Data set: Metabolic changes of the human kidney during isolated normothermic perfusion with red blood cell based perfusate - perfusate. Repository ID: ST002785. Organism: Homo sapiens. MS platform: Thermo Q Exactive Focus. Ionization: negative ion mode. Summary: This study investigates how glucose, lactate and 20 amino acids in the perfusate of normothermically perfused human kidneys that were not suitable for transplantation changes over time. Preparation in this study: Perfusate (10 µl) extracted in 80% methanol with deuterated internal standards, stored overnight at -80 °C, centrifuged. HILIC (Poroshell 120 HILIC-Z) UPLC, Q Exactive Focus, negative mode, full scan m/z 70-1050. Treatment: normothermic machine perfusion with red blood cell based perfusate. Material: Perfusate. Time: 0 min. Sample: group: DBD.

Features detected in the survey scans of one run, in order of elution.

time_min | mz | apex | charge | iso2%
9.83 | 135.030 | 3.5e4 | - | -
9.85 | 101.981 | 4.5e4 | - | -
9.85 | 141.061 | 3.4e4 | - | -
9.86 | 140.986 | 8.1e4 | - | -
9.87 | 332.047 | 3.1e4 | - | -
9.88 | 232.979 | 7.1e4 | - | -
9.88 | 141.062 | 3.2e4 | - | -
9.89 | 223.020 | 1.5e5 | - | -
9.89 | 450.085 | 5.4e4 | - | -
9.89 | 144.975 | 3.8e4 | - | -
9.90 | 147.049 | 1.3e5 | - | -
9.91 | 213.013 | 4.2e4 | - | -
9.91 | 103.040 | 1.6e5 | - | -
9.93 | 135.030 | 4.4e4 | - | -
9.95 | 116.035 | 6.7e4 | - | -
9.95 | 224.096 | 6.4e4 | - | -
9.96 | 135.029 | 5.4e4 | - | -
9.96 | 154.947 | 4.8e4 | - | -
9.97 | 235.973 | 2.3e5 | - | -
9.97 | 181.009 | 8.8e4 | - | -
9.97 | 119.000 | 4.6e4 | - | -
9.97 | 204.970 | 3.2e4 | - | -
9.98 | 173.957 | 3.9e4 | - | -
9.98 | 189.997 | 5.1e4 | - | -
10.00 | 160.061 | 7.0e4 | - | -
10.00 | 220.971 | 6.4e4 | - | -
10.00 | 96.986 | 5.3e4 | - | -
10.01 | 122.033 | 3.2e4 | - | -
10.02 | 140.986 | 5.1e4 | - | -
10.03 | 140.972 | 3.0e4 | - | -
10.04 | 135.030 | 6.6e4 | - | -
10.07 | 187.072 | 1.6e5 | - | -
10.08 | 428.103 | 1.4e5 | - | -
10.08 | 201.025 | 4.9e4 | - | -
10.09 | 140.986 | 5.7e4 | - | -
10.09 | 236.971 | 1.3e5 | - | -
10.12 | 135.029 | 6.2e4 | - | -
10.13 | 217.003 | 1.2e5 | - | -
10.13 | 158.046 | 1.3e5 | - | -
10.14 | 304.078 | 6.7e4 | - | -
10.14 | 96.986 | 5.2e4 | - | -
10.15 | 122.032 | 3.0e4 | - | -
10.18 | 98.967 | 9.4e4 | - | -
10.19 | 119.070 | 4.9e4 | - | -
10.19 | 284.919 | 4.3e4 | - | -
10.20 | 122.033 | 3.1e4 | - | -
10.20 | 172.061 | 2.9e4 | - | -
10.23 | 144.030 | 4.4e4 | - | -
10.24 | 171.066 | 1.9e5 | - | -
10.24 | 187.097 | 1.1e5 | - | -
10.24 | 127.076 | 3.1e4 | - | -
10.24 | 248.989 | 2.9e4 | - | -
10.24 | 157.061 | 5.2e4 | - | -
10.24 | 304.981 | 3.0e4 | - | -
10.25 | 149.045 | 3.6e4 | - | -
10.28 | 119.070 | 4.6e4 | - | -
10.28 | 368.081 | 1.8e5 | - | -
10.30 | 135.030 | 6.7e4 | - | -
10.31 | 151.040 | 4.0e4 | - | -
10.32 | 96.986 | 5.1e4 | - | -
10.33 | 123.989 | 7.1e4 | - | -
10.35 | 135.030 | 7.3e4 | - | -
10.37 | 168.980 | 6.8e4 | - | -
10.38 | 179.056 | 6.6e4 | - | -
10.40 | 122.033 | 4.6e4 | - | -
10.41 | 96.986 | 3.8e4 | - | -
10.41 | 304.010 | 2.9e4 | - | -
10.42 | 135.030 | 7.4e4 | - | -
10.45 | 130.022 | 4.3e4 | - | -
10.45 | 201.113 | 3.8e4 | - | -
10.45 | 96.986 | 3.9e4 | - | -
10.46 | 392.042 | 3.3e4 | - | -
10.47 | 174.012 | 1.9e5 | 1 | -
10.48 | 96.986 | 4.5e4 | - | -
10.48 | 308.060 | 5.5e4 | - | -
10.48 | 364.019 | 4.4e4 | - | -
10.49 | 135.030 | 7.3e4 | - | -
10.50 | 130.062 | 4.2e4 | - | -
10.50 | 370.060 | 9.0e4 | - | -
10.53 | 208.934 | 4.5e4 | - | -
10.53 | 249.986 | 2.9e4 | - | -
10.54 | 404.104 | 3.0e4 | - | -
10.55 | 88.040 | 1.6e5 | - | -
10.56 | 135.030 | 7.3e4 | - | -
10.58 | 118.051 | 7.7e4 | - | -
10.58 | 615.174 | 4.5e4 | - | -
10.59 | 417.148 | 3.6e4 | - | -
10.60 | 96.986 | 3.7e4 | - | -
10.61 | 130.062 | 1.5e5 | - | -
10.61 | 182.068 | 3.4e4 | - | -
10.62 | 555.153 | 7.8e4 | 1 | -
10.63 | 119.000 | 4.8e4 | - | -
10.63 | 289.995 | 4.3e4 | - | -
10.63 | 235.953 | 1.8e5 | - | -
10.63 | 389.125 | 3.2e4 | - | -
10.64 | 143.035 | 7.2e4 | - | -
10.64 | 122.033 | 4.7e4 | - | -
10.65 | 142.979 | 7.0e4 | - | -
10.65 | 202.945 | 3.5e4 | - | -
10.66 | 152.986 | 4.5e4 | - | -
10.66 | 153.032 | 3.0e4 | - | -
10.67 | 237.949 | 5.1e4 | - | -
10.68 | 105.019 | 2.3e5 | - | -
10.68 | 135.030 | 6.1e4 | - | -
10.68 | 119.069 | 5.0e4 | - | -
10.68 | 125.900 | 2.8e4 | - | -
10.71 | 187.108 | 2.6e5 | 1 | -
10.71 | 416.144 | 1.5e5 | - | -
10.71 | 119.001 | 4.3e4 | - | -
10.71 | 96.986 | 4.2e4 | - | -
10.73 | 217.071 | 3.0e4 | - | -
10.74 | 151.026 | 2.1e5 | - | -
10.74 | 230.039 | 1.8e5 | - | -
10.74 | 353.148 | 8.0e4 | - | -
10.74 | 250.104 | 4.2e4 | - | -
10.74 | 201.077 | 3.7e4 | - | -
10.74 | 221.066 | 3.2e4 | - | -
10.74 | 231.087 | 2.8e4 | - | -
10.75 | 101.024 | 1.5e5 | - | -
10.75 | 157.050 | 1.5e5 | - | -
10.76 | 313.112 | 1.7e5 | 1 | -
10.76 | 331.063 | 1.2e5 | 1 | -
10.76 | 189.077 | 6.2e4 | - | -
10.76 | 159.030 | 5.7e4 | - | -
10.76 | 187.025 | 5.0e4 | - | -
10.76 | 499.218 | 4.6e4 | - | -
10.76 | 173.093 | 4.0e4 | - | -
10.76 | 157.014 | 3.3e4 | - | -
10.76 | 313.053 | 2.8e4 | - | -
10.77 | 203.056 | 1.1e5 | - | -
10.77 | 229.044 | 3.9e4 | - | -
10.77 | 173.045 | 7.5e4 | - | -
10.77 | 203.092 | 3.3e4 | - | -
10.78 | 319.026 | 1.3e5 | - | -
10.78 | 112.040 | 5.4e4 | - | -
10.78 | 241.050 | 4.4e4 | - | -
10.79 | 227.065 | 1.5e5 | 1 | -
10.80 | 208.057 | 1.8e5 | - | -
10.80 | 167.043 | 1.5e5 | - | -
10.80 | 186.077 | 1.0e5 | - | -
10.80 | 413.170 | 9.2e4 | - | -
10.80 | 219.087 | 3.1e4 | - | -
10.80 | 454.129 | 3.0e4 | - | -
10.80 | 263.113 | 2.9e4 | - | -
10.80 | 170.046 | 2.8e4 | - | -
10.81 | 291.131 | 1.2e5 | 1 | -
10.81 | 138.971 | 1.1e5 | - | -
10.81 | 190.018 | 9.2e4 | - | -
10.81 | 125.035 | 4.1e4 | - | -
10.81 | 150.078 | 3.8e4 | - | -
10.82 | 432.147 | 2.3e5 | - | -
10.82 | 202.012 | 6.9e4 | - | -
10.82 | 292.115 | 5.8e4 | - | -
10.82 | 74.025 | 5.6e4 | - | -
10.82 | 285.085 | 4.2e4 | - | -
10.82 | 289.104 | 3.3e4 | - | -
10.82 | 186.041 | 3.0e4 | - | -
10.82 | 237.894 | 2.8e4 | - | -
10.82 | 157.986 | 4.0e4 | - | -
10.82 | 96.986 | 3.9e4 | - | -
10.82 | 229.083 | 3.8e4 | - | -
10.82 | 203.067 | 3.6e4 | - | -
10.82 | 158.993 | 3.1e4 | - | -
10.82 | 235.896 | 2.9e4 | - | -
10.83 | 139.016 | 2.6e5 | - | -
10.83 | 160.025 | 1.5e5 | - | -
10.83 | 174.040 | 1.4e5 | - | -
10.83 | 244.987 | 1.1e5 | - | -
10.83 | 115.921 | 1.1e5 | - | -
10.83 | 241.059 | 9.5e4 | - | -
10.83 | 146.059 | 8.8e4 | - | -
10.83 | 247.039 | 8.4e4 | - | -
10.83 | 200.997 | 8.0e4 | - | -
10.83 | 182.986 | 3.9e4 | - | -
10.83 | 194.915 | 2.6e5 | - | -
10.83 | 306.076 | 1.1e5 | - | -
10.83 | 189.040 | 6.6e4 | - | -
10.83 | 272.063 | 6.4e4 | - | -
10.83 | 143.915 | 4.4e4 | - | -
10.83 | 196.903 | 4.3e4 | - | -
10.83 | 202.035 | 4.2e4 | - | -
10.83 | 272.883 | 3.2e4 | - | -
10.83 | 320.968 | 3.1e4 | - | -
10.83 | 333.059 | 3.0e4 | - | -
10.83 | 318.969 | 3.0e4 | - | -
10.83 | 132.923 | 2.9e4 | - | -
10.83 | 243.062 | 2.8e4 | - | -
10.84 | 172.968 | 6.8e4 | - | -
10.84 | 140.986 | 5.7e4 | - | -
10.84 | 433.150 | 3.9e4 | - | -
10.84 | 276.988 | 3.8e4 | - | -
10.85 | 238.942 | 9.7e4 | - | -
10.85 | 343.995 | 4.0e4 | - | -
10.85 | 190.035 | 3.9e4 | - | -
10.85 | 325.183 | 3.0e4 | - | -
10.85 | 125.900 | 2.9e4 | - | -
10.85 | 250.878 | 2.9e4 | - | -
10.85 | 161.009 | 5.5e4 | - | -
10.86 | 311.168 | 3.5e4 | - | -
10.86 | 516.052 | 3.0e4 | - | -
10.86 | 104.035 | 5.2e4 | - | -
10.86 | 96.986 | 3.6e4 | - | -
10.86 | 223.046 | 3.5e4 | - | -
10.86 | 257.016 | 3.1e4 | - | -
10.87 | 112.937 | 2.5e5 | - | -
10.89 | 105.019 | 1.8e5 | - | -
10.89 | 272.893 | 4.0e4 | - | -
10.90 | 125.900 | 3.6e4 | - | -
10.91 | 140.986 | 5.2e4 | - | -
10.91 | 494.070 | 5.0e4 | 1 | -
10.92 | 158.009 | 4.1e4 | - | -
10.92 | 657.066 | 4.0e4 | - | -
10.93 | 123.027 | 6.4e4 | - | -
10.93 | 493.072 | 4.2e4 | - | -
10.93 | 258.005 | 3.9e4 | - | -
10.93 | 329.989 | 3.0e4 | - | -
10.93 | 105.019 | 1.8e5 | - | -
10.93 | 119.070 | 5.2e4 | - | -
10.94 | 635.086 | 2.0e5 | - | -
10.94 | 347.823 | 2.9e4 | - | -
10.95 | 105.019 | 1.8e5 | - | -
10.96 | 697.007 | 2.0e5 | - | -
10.96 | 465.971 | 4.3e4 | - | -
10.97 | 317.039 | 8.5e4 | - | -
10.97 | 637.085 | 3.8e4 | 1 | -
10.97 | 187.061 | 4.0e4 | - | -
10.97 | 96.986 | 3.1e4 | - | -
10.97 | 617.075 | 3.0e4 | - | -
10.98 | 696.009 | 1.8e5 | - | -
10.98 | 175.994 | 4.1e4 | - | -
10.99 | 105.019 | 1.7e5 | - | -
11.00 | 353.995 | 1.5e5 | - | -
11.00 | 344.005 | 1.0e5 | 1 | -
11.00 | 698.007 | 9.0e4 | - | -
11.00 | 111.000 | 5.7e4 | - | -
11.00 | 119.001 | 4.4e4 | - | -
11.00 | 368.984 | 1.6e5 | - | -
11.00 | 218.067 | 5.6e4 | - | -
11.00 | 370.979 | 5.4e4 | - | -
11.00 | 505.101 | 4.7e4 | - | -
11.01 | 125.900 | 3.3e4 | - | -
11.02 | 133.014 | 2.6e5 | 1 | -
11.02 | 188.056 | 1.2e5 | - | -
11.02 | 139.080 | 7.8e4 | - | -
11.02 | 695.011 | 5.7e4 | - | -
11.02 | 316.540 | 5.4e4 | - | -
11.02 | 699.006 | 3.3e4 | 1 | -
11.02 | 636.085 | 1.1e5 | - | -
11.02 | 444.177 | 1.0e5 | - | -
11.02 | 252.914 | 9.5e4 | - | -
11.02 | 112.098 | 6.1e4 | - | -
11.02 | 176.933 | 5.2e4 | - | -
11.02 | 445.968 | 5.1e4 | - | -
11.02 | 175.937 | 4.3e4 | - | -
11.02 | 239.094 | 4.0e4 | - | -
11.02 | 138.074 | 3.8e4 | - | -
11.03 | 156.087 | 1.7e5 | - | -
11.03 | 173.499 | 1.6e5 | - | -
11.03 | 155.078 | 1.5e5 | - | -
11.03 | 174.994 | 1.0e5 | - | -
11.03 | 119.000 | 5.1e4 | - | -
11.03 | 288.083 | 4.2e4 | - | -
11.03 | 204.051 | 2.9e4 | - | -
11.03 | 179.073 | 5.0e4 | - | -
11.03 | 155.081 | 3.4e4 | - | -
11.04 | 270.868 | 9.2e4 | - | -
11.04 | 196.885 | 7.0e4 | - | -
11.04 | 159.095 | 6.2e4 | - | -
11.05 | 132.030 | 2.6e5 | - | -
11.05 | 186.986 | 1.3e5 | - | -
11.05 | 634.088 | 1.2e5 | - | -
11.05 | 272.866 | 7.7e4 | - | -
11.05 | 282.961 | 7.2e4 | - | -
11.05 | 166.980 | 5.9e4 | - | -
11.05 | 270.925 | 3.8e4 | - | -
11.05 | 317.539 | 3.5e4 | - | -
11.05 | 313.034 | 2.9e4 | - | -
11.05 | 185.989 | 6.0e4 | - | -
11.05 | 386.040 | 4.4e4 | - | -
11.05 | 119.071 | 3.8e4 | - | -
11.05 | 316.034 | 3.5e4 | - | -
11.06 | 182.997 | 8.2e4 | - | -
11.06 | 274.824 | 8.2e4 | - | -
11.06 | 272.826 | 7.5e4 | - | -
11.06 | 202.072 | 4.3e4 | - | -
11.06 | 446.965 | 4.1e4 | - | -
11.06 | 314.993 | 3.9e4 | - | -
11.06 | 167.979 | 2.9e4 | - | -
11.07 | 202.035 | 8.0e4 | - | -
11.07 | 168.975 | 3.6e4 | - | -
11.08 | 178.963 | 3.1e4 | - | -
11.09 | 115.040 | 1.6e5 | - | -
11.09 | 444.970 | 7.7e4 | - | -
11.09 | 118.942 | 2.9e4 | - | -
11.09 | 119.069 | 5.3e4 | - | -
11.10 | 98.956 | 1.4e5 | - | -
11.10 | 136.991 | 4.9e4 | - | -
11.11 | 387.081 | 5.7e4 | - | -
11.11 | 393.662 | 5.0e4 | 2 | -
11.11 | 125.900 | 3.3e4 | - | -
11.11 | 384.045 | 2.4e5 | 1 | -
11.11 | 467.992 | 6.6e4 | - | -
11.11 | 677.039 | 6.5e4 | - | -
11.11 | 487.128 | 6.3e4 | - | -
11.12 | 392.010 | 1.1e5 | - | -
11.12 | 678.037 | 5.4e4 | 1 | -
11.12 | 88.040 | 5.2e4 | - | -
11.12 | 96.986 | 3.6e4 | - | -
11.13 | 124.040 | 6.5e4 | - | -
11.13 | 411.019 | 3.1e4 | - | -
11.14 | 157.021 | 1.1e5 | 2 | -
11.14 | 291.215 | 7.1e4 | - | -
11.14 | 423.038 | 6.3e4 | - | -
11.14 | 321.040 | 4.8e4 | - | -
11.14 | 338.016 | 3.8e4 | - | -
11.14 | 118.023 | 2.9e4 | - | -
11.14 | 290.955 | 2.9e4 | - | -
11.15 | 159.066 | 9.2e4 | - | -
11.15 | 201.025 | 6.2e4 | - | -
11.15 | 329.188 | 5.4e4 | - | -
11.15 | 98.967 | 4.9e4 | - | -
11.15 | 122.033 | 4.7e4 | - | -
11.15 | 643.088 | 3.9e4 | - | -
11.15 | 265.148 | 3.8e4 | - | -
11.15 | 273.073 | 1.0e5 | - | -
11.15 | 311.018 | 6.6e4 | - | -
11.15 | 290.947 | 5.7e4 | - | -
11.15 | 328.866 | 5.3e4 | - | -
11.15 | 166.509 | 5.0e4 | - | -
11.15 | 163.954 | 3.3e4 | - | -
11.15 | 583.173 | 3.1e4 | - | -
11.16 | 161.045 | 2.0e5 | - | -
11.16 | 358.144 | 4.4e4 | - | -
11.16 | 164.070 | 2.8e4 | - | -
11.16 | 156.523 | 9.6e4 | 2 | -
11.16 | 140.986 | 4.9e4 | - | -
11.16 | 125.900 | 3.2e4 | - | -
11.17 | 88.040 | 5.2e4 | - | -
11.17 | 229.040 | 2.8e4 | - | -
11.17 | 308.054 | 7.7e4 | - | -
11.17 | 96.986 | 3.6e4 | - | -
11.18 | 425.017 | 8.6e4 | - | -
11.18 | 212.005 | 4.2e4 | - | -
11.18 | 308.552 | 4.0e4 | - | -
11.18 | 88.012 | 3.7e4 | - | -
11.19 | 165.009 | 1.2e5 | 2 | -
11.19 | 646.256 | 5.9e4 | - | -
11.19 | 244.001 | 4.3e4 | - | -
11.19 | 168.006 | 3.9e4 | - | -
11.19 | 428.001 | 3.7e4 | - | -
11.19 | 119.070 | 4.1e4 | - | -
11.19 | 122.022 | 3.3e4 | - | -
11.20 | 247.093 | 1.5e5 | - | -
11.20 | 337.019 | 8.0e4 | - | -
11.20 | 159.114 | 5.5e4 | - | -
11.20 | 473.074 | 4.6e4 | 2 | -
11.20 | 393.043 | 4.1e4 | - | -
11.20 | 637.591 | 3.9e4 | 2 | -
11.20 | 494.049 | 1.8e5 | 2 | -
11.20 | 217.003 | 1.7e5 | - | -
11.20 | 721.065 | 1.3e5 | - | -
11.20 | 164.510 | 1.2e5 | - | -
11.20 | 369.059 | 5.9e4 | - | -
11.20 | 504.994 | 4.9e4 | - | -
11.20 | 88.040 | 4.7e4 | - | -
11.20 | 187.072 | 4.3e4 | - | -
11.20 | 377.024 | 4.1e4 | - | -
11.20 | 203.104 | 4.0e4 | - | -
11.20 | 77.298 | 3.8e4 | - | -
11.20 | 824.081 | 3.4e4 | - | -
11.21 | 421.042 | 2.0e5 | - | -
11.21 | 515.032 | 4.2e4 | - | -
11.21 | 140.986 | 3.6e4 | - | -
11.21 | 681.047 | 3.0e4 | - | -
11.22 | 92.975 | 5.0e4 | - | -
11.22 | 169.975 | 5.0e4 | - | -
11.22 | 332.027 | 7.0e4 | - | -
11.22 | 165.515 | 3.8e4 | - | -
11.22 | 331.528 | 3.7e4 | - | -
11.22 | 411.033 | 3.4e4 | - | -
11.22 | 722.068 | 3.2e4 | - | -
11.23 | 105.019 | 1.5e5 | - | -
11.23 | 472.573 | 1.0e5 | - | -
11.23 | 140.986 | 5.2e4 | - | -
11.23 | 340.021 | 4.7e4 | 2 | -
11.23 | 946.145 | 4.0e4 | 1 | -
11.23 | 294.091 | 6.7e4 | - | -
11.23 | 366.985 | 4.0e4 | - | -
11.23 | 670.057 | 3.0e4 | - | -
11.23 | 505.039 | 3.0e4 | - | -
11.24 | 131.035 | 1.6e5 | - | -
11.24 | 130.948 | 1.3e5 | - | -
11.24 | 291.217 | 6.3e4 | - | -
11.24 | 98.967 | 5.0e4 | - | -
11.24 | 328.876 | 3.3e4 | - | -
11.24 | 290.955 | 2.9e4 | - | -
11.26 | 146.054 | 3.0e4 | - | -
11.26 | 259.022 | 5.2e4 | - | -
11.26 | 422.045 | 2.8e4 | - | -
11.28 | 140.986 | 4.9e4 | - | -
